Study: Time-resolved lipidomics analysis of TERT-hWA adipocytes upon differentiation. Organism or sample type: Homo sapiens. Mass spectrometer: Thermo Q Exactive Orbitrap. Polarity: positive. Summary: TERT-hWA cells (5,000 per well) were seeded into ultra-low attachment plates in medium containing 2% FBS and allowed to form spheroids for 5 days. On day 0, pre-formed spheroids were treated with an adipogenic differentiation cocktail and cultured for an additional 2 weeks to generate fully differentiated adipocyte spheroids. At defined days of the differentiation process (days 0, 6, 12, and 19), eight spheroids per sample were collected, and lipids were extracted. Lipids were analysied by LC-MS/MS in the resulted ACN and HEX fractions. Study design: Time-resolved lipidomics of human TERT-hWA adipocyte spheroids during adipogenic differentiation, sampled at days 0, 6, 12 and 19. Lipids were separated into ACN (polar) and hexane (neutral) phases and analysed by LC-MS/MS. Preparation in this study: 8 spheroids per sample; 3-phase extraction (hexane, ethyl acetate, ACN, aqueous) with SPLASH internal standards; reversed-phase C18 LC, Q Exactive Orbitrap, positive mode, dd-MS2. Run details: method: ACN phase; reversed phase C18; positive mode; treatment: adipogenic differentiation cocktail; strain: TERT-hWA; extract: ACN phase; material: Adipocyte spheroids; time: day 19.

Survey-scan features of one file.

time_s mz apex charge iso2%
111 298.274 2.7e4 - -
111 313.215 1.9e4 - -
113 265.144 1.9e5 - -
113 352.248 1.8e5 - -
113 310.202 1.6e5 - -
113 290.867 1.5e5 - -
113 288.922 1.5e5 - -
113 262.888 1.2e5 - -
113 307.227 1.1e5 - -
113 380.280 1.1e5 - -
113 864.627 1.1e5 - -
113 532.385 9.9e4 - -
113 491.375 8.4e4 - -
113 366.264 8.1e4 - -
113 294.866 8.0e4 - -
113 338.233 7.1e4 - -
113 399.178 5.8e4 - -
113 416.813 5.3e4 - -
113 306.243 5.2e4 - -
113 436.798 4.2e4 - -
113 432.799 4.0e4 - -
113 280.097 3.3e4 - -
113 486.798 3.2e4 - -
113 746.527 3.1e4 - -
113 394.296 3.1e4 - -
113 430.854 2.9e4 - -
113 488.799 2.9e4 - -
113 296.207 2.2e4 - -
116 484.385 1.5e5 - -
116 276.217 1.3e5 - -
116 318.301 7.6e4 - -
116 702.501 6.2e4 - -
116 364.811 5.9e4 - -
116 346.881 4.2e4 - -
116 374.327 4.2e4 - -
116 280.212 4.0e4 - -
116 368.810 3.6e4 - -
116 296.863 2.8e4 - -
116 280.891 2.3e4 - -
116 283.890 2.0e4 - -
116 420.825 1.9e4 - -
119 273.185 1.9e5 - -
119 440.359 1.5e5 - -
119 318.243 1.1e5 - -
119 320.259 1.1e5 - -
119 658.475 8.0e4 - -
119 444.332 6.8e4 - -
119 340.285 4.7e4 - -
119 322.274 2.6e4 - -
122 396.333 1.4e5 - -
122 614.448 1.1e5 - -
122 295.227 5.1e4 - -
122 400.307 5.0e4 - -
122 344.280 4.0e4 - -
122 404.820 3.6e4 - -
122 318.166 3.0e4 - -
122 317.210 2.6e4 - -
122 272.150 2.2e4 - -
124 426.322 1.9e5 - -
124 570.423 1.8e5 - -
124 352.306 1.5e5 1 -
124 398.291 1.2e5 - -
124 372.311 5.0e4 - -
124 520.396 4.1e4 - -
124 271.227 4.1e4 - -
124 384.311 3.4e4 - -
124 294.879 3.1e4 - -
124 602.429 3.0e4 - -
124 340.212 2.2e4 - -
124 356.316 2.1e4 - -
127 766.532 9.4e4 - -
127 491.113 6.8e4 - -
127 513.095 4.8e4 - -
127 394.239 4.4e4 - -
127 417.315 3.9e4 - -
127 497.110 3.8e4 - -
127 575.126 3.3e4 - -
127 394.259 3.1e4 - -
127 386.327 2.2e4 - -
130 722.506 1.8e5 1 -
130 291.253 1.8e5 - -
130 305.269 1.3e5 - -
130 439.151 1.0e5 - -
130 429.122 7.0e4 - -
130 507.139 6.4e4 - -
130 536.391 4.9e4 - -
130 580.417 3.5e4 2 -
132 390.286 1.5e5 - -
132 418.259 8.7e4 - -
132 367.210 7.6e4 - -
132 362.254 7.3e4 - -
132 514.377 5.9e4 2 -
132 298.274 4.2e4 - -
132 630.480 3.7e4 - -
132 261.222 2.2e4 - -
135 374.269 1.7e5 - -
135 258.279 1.6e5 - -
135 329.211 1.5e5 - -
135 551.396 7.5e4 - -
135 368.280 6.9e4 - -
